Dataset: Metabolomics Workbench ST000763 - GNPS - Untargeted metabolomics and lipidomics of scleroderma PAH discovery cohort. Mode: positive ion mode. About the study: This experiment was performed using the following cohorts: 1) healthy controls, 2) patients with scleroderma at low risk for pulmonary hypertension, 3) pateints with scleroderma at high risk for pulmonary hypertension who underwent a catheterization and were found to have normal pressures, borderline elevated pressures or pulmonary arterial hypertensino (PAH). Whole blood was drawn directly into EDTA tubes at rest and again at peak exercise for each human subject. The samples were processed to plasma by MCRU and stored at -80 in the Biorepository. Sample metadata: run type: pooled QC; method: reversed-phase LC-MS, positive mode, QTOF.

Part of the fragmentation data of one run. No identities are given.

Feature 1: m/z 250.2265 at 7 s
83.057[49]
84.078[56]
123.074[80]
124.081[625]
125.103[35]
166.044[29]
166.086[70]
166.126[930]
167.112[29]
167.147[205]
208.096[33]
208.136[65]
208.171[999]
215.118[56]

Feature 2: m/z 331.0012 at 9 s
91.056[323]
98.985[831]
128.955[108]
149.023[345]
150.027[224]
174.989[242]
176.988[360]
205.084[182]
226.919[132]
252.999[354]
254.998[280]
312.923[317]
314.143[592]
331.002[999]

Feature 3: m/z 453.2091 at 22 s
112.895[28]
114.893[16]
272.827[9]
294.874[14]
354.042[15]
354.983[10]
355.055[109]
370.024[39]
371.027[344]
379.035[28]
392.983[7]
453.209[999]

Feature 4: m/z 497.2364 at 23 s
136.940[348]
218.943[205]
234.917[158]
300.950[96]
316.920[413]
317.082[10]
332.892[65]
398.925[119]
399.018[10]
414.903[26]
415.068[9]
436.969[9]
436.997[52]
497.232[999]

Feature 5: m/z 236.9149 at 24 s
136.940[466]
138.939[999]
176.874[31]
236.914[416]

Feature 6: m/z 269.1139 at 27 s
104.993[128]
112.894[37]
135.050[66]
139.038[136]
143.156[34]
153.054[105]
186.996[134]
209.117[999]
251.127[349]
251.170[34]
252.126[67]
252.148[34]
254.091[84]
269.112[437]

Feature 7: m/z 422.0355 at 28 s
119.044[24]
305.921[38]
422.034[999]

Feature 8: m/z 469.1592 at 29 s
136.942[16]
204.930[20]
332.141[57]
370.029[30]
371.036[90]
371.097[20]
377.094[20]
378.100[20]
388.197[31]
409.156[182]
409.192[21]
452.165[260]
452.326[15]
469.157[999]

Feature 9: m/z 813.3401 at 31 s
425.136[385]
426.140[539]
427.138[999]

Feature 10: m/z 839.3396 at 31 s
425.136[411]
453.166[999]
839.337[113]

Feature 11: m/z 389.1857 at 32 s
105.071[378]
106.075[188]
107.074[31]
107.083[23]
121.064[51]
122.068[29]
123.072[21]
130.057[22]
147.067[46]
209.081[23]
268.128[36]
282.109[24]
329.064[52]
389.189[999]

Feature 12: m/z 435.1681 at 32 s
119.085[184]
120.089[244]
121.094[70]
135.080[66]
136.085[76]
137.088[46]
165.031[44]
183.041[79]
229.002[164]
283.146[50]
379.106[54]
417.214[60]
418.219[999]
435.168[355]

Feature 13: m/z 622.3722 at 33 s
121.058[23]
203.143[41]
208.128[38]
208.144[32]
208.169[21]
208.183[38]
219.173[737]
219.194[18]
337.118[23]
387.153[24]
387.180[191]
404.207[45]
437.194[98]
622.371[999]

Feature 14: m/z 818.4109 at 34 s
119.086[113]
135.080[30]
267.123[20]
281.139[57]
387.180[266]
404.207[137]
415.212[999]
432.239[427]
818.409[227]

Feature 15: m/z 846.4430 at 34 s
119.086[145]
135.081[66]
281.139[139]
295.118[46]
397.201[49]
415.211[999]
432.237[491]
846.439[172]

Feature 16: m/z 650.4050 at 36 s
119.086[45]
135.079[16]
203.140[22]
219.174[602]
235.181[210]
236.183[114]
415.206[184]
432.244[50]
437.193[23]
453.158[13]
454.159[16]
454.180[12]
650.403[999]

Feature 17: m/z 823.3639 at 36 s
409.160[222]
437.192[999]
453.167[25]
823.363[261]

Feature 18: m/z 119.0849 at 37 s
51.027[44]
59.052[34]
65.042[108]
77.041[225]
78.050[78]
79.057[56]
91.056[393]
93.071[37]
102.046[42]
103.055[121]
104.063[92]
115.057[100]
117.072[115]
119.087[999]

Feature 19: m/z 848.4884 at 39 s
119.086[166]
120.090[69]
135.081[47]
281.138[73]
282.142[54]
283.144[22]
415.211[704]
416.215[999]
417.218[694]
432.237[310]
433.241[445]
434.244[322]

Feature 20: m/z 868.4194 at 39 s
453.166[999]
454.170[981]

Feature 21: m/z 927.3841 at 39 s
453.163[120]
513.180[999]
867.362[171]
927.379[434]

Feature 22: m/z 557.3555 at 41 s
143.118[185]
143.154[999]
229.056[36]
363.126[54]
497.201[229]
557.351[178]

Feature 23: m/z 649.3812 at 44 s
86.096[35]
143.154[20]
235.181[999]
437.196[52]
453.168[170]
589.076[29]
649.382[173]

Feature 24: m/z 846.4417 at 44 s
119.086[119]
135.081[50]
281.139[118]
295.118[34]
397.201[37]
415.211[999]
432.237[338]
846.439[120]

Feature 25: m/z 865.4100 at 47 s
437.192[160]
451.151[137]
451.208[999]
453.166[290]
865.411[307]

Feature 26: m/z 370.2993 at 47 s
83.051[36]
85.030[109]
209.185[21]
227.060[19]
258.068[24]
307.265[22]
311.222[50]
313.120[55]
314.123[234]
317.245[30]
335.263[20]
353.179[81]
353.270[54]
370.298[999]

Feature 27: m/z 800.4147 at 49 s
119.086[119]
135.080[34]
281.139[73]
313.120[153]
369.182[674]
386.208[295]
397.198[23]
415.210[999]
432.236[262]
800.410[220]

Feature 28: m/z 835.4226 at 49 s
287.146[28]
420.195[48]
421.167[25]
421.218[999]
437.192[313]
835.415[558]

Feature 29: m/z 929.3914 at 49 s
437.192[120]
453.160[36]
473.147[51]
513.179[40]
514.180[63]
514.320[41]
515.190[999]
515.322[64]
867.355[140]
869.370[80]
929.391[387]

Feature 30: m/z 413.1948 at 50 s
69.034[28]
105.071[69]
111.047[48]
129.057[32]
133.064[999]
135.080[39]
151.077[35]
205.085[32]
261.117[41]
263.127[176]
279.125[785]
372.052[54]
395.189[174]
413.195[819]

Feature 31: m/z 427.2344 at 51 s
59.062[187]
119.085[84]
133.088[24]
262.982[8]
367.200[10]
391.329[41]
410.255[62]
410.323[47]
427.233[999]

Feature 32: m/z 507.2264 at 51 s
111.089[31]
165.032[24]
175.008[26]
331.130[188]
339.044[57]
377.093[100]
387.195[57]
395.099[183]
433.152[44]
433.171[24]
451.163[999]
489.328[43]
490.238[26]
507.228[159]

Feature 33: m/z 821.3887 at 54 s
407.183[914]
423.156[23]
437.194[999]
453.166[117]
821.387[374]

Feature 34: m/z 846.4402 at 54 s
119.086[89]
135.081[22]
281.138[88]
397.203[31]
415.211[999]
432.239[304]
846.442[162]

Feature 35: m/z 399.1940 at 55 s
83.049[31]
119.084[150]
175.015[67]
175.057[25]
199.080[31]
227.046[104]
235.149[87]
256.968[59]
257.056[37]
283.112[72]
287.068[173]
338.967[102]
343.131[999]
399.194[866]

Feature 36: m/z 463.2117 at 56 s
59.063[121]
83.051[10]
119.084[68]
120.092[18]
359.188[21]
365.147[32]
381.119[98]
403.134[106]
418.220[45]
422.168[91]
433.191[81]
446.116[23]
446.213[12]
463.211[999]

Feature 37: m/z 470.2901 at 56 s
74.098[122]
88.114[92]
102.127[31]
133.087[42]
177.106[55]
263.118[34]
327.201[108]
389.344[95]
417.340[69]
435.352[42]
453.167[66]
453.340[289]
453.370[28]
470.296[999]

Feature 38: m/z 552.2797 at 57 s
175.014[28]
331.131[134]
339.039[47]
377.091[109]
387.189[58]
395.099[240]
433.151[111]
451.164[999]
496.215[90]
499.365[22]
499.392[27]
535.398[23]
552.287[740]

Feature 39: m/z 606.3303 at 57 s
88.114[18]
100.111[59]
102.133[63]
192.147[17]
256.297[48]
331.111[20]
377.097[16]
387.187[33]
405.957[42]
451.162[213]
490.103[19]
550.266[145]
589.269[54]
606.331[999]

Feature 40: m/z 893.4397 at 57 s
437.193[112]
453.170[35]
479.239[999]
495.217[120]
497.212[21]
833.334[31]
893.449[328]

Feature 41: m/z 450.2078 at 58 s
107.085[32]
119.086[332]
135.079[21]
135.089[22]
244.997[23]
299.106[65]
338.026[22]
349.095[63]
394.097[53]
397.313[24]
405.149[37]
432.347[20]
433.173[999]
450.207[263]

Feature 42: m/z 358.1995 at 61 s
91.057[49]
149.027[27]
152.059[50]
173.129[54]
228.099[78]
229.043[34]
256.970[265]
285.119[25]
309.204[98]
313.142[183]
341.090[999]
358.203[288]

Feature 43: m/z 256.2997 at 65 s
57.073[56]
58.068[24]
60.084[108]
71.088[29]
85.103[16]
256.300[999]

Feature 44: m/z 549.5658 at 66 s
256.300[999]
257.303[104]
258.306[47]
549.567[447]

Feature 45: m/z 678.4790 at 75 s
256.300[85]
291.230[30]
559.165[24]
616.177[30]
617.177[140]
618.180[999]
618.308[32]
661.450[117]
678.474[908]

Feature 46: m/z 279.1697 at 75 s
57.073[21]
98.976[874]
121.029[49]
149.023[999]
158.996[533]
159.033[463]
173.053[38]
201.045[241]
205.085[67]
219.014[70]
219.054[162]
219.089[105]
249.162[22]
261.164[43]

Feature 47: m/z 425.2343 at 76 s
85.028[40]
99.043[32]
105.073[28]
119.086[47]
133.065[999]
135.078[153]
141.089[181]
141.098[89]
233.118[192]
249.103[68]
275.162[71]
291.159[478]
324.200[77]
425.234[100]

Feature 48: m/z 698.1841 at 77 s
256.300[829]
498.154[29]
521.141[128]
594.169[194]
638.156[999]
656.163[56]
698.176[431]

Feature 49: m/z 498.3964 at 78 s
89.061[62]
102.127[28]
133.087[122]
177.109[42]
184.074[100]
185.076[44]
186.081[26]
327.202[350]
372.976[30]
445.365[44]
463.365[30]
480.345[23]
481.376[281]
498.397[999]

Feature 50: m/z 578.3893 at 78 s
184.073[116]
451.162[30]
502.330[64]
520.339[999]
561.273[25]
578.391[125]

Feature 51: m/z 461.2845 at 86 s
59.064[434]
119.087[64]
120.090[65]
133.069[23]
135.082[15]
250.114[21]
282.139[16]
347.322[29]
357.175[24]
415.214[19]
416.216[144]
420.173[15]
426.240[15]
461.282[999]

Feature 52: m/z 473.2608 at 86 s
59.064[182]
353.162[18]
391.130[6]
471.761[14]
473.262[999]

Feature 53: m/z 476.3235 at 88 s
74.098[466]
88.111[56]
184.073[29]
221.154[21]
364.176[27]
375.114[55]
403.206[57]
431.178[925]
433.251[22]
435.112[44]
435.132[103]
459.281[99]
459.298[45]
476.324[999]

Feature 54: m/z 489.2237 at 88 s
59.062[95]
105.073[104]
119.085[65]
249.115[113]
284.110[81]
392.374[47]
489.223[999]

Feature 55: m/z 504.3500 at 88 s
100.112[21]
101.108[53]
102.129[999]
129.023[20]
297.068[20]
363.291[209]
444.276[37]
445.286[30]
469.278[21]
486.294[25]
487.232[60]
487.339[46]
487.360[29]
504.353[813]

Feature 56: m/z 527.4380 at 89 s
59.063[958]
104.107[526]
125.104[330]
184.073[667]
219.172[218]
327.194[800]
459.236[421]
469.140[426]
469.343[319]
484.257[324]
496.329[657]
509.284[444]
510.321[999]
510.392[500]

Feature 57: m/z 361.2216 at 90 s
111.009[247]
129.017[793]
133.063[167]
139.003[311]
163.074[72]
185.081[999]
189.130[149]
213.069[41]
240.976[51]
240.989[115]
259.154[593]
287.152[96]
301.225[65]
343.267[52]

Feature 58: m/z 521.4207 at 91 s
104.111[152]
184.074[599]
185.076[139]
391.362[91]
405.369[80]
461.254[165]
462.260[394]
467.388[111]
485.408[71]
503.329[382]
503.408[314]
504.214[50]
504.235[146]
521.419[999]

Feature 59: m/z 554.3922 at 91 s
104.108[27]
184.073[151]
478.327[77]
496.338[999]
554.390[121]

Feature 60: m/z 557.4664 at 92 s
89.060[158]
133.086[303]
134.090[93]
177.113[176]
178.114[68]
221.138[50]
327.200[49]
371.228[686]
372.230[999]
499.351[166]
504.413[128]
522.426[477]
526.300[58]
540.424[443]
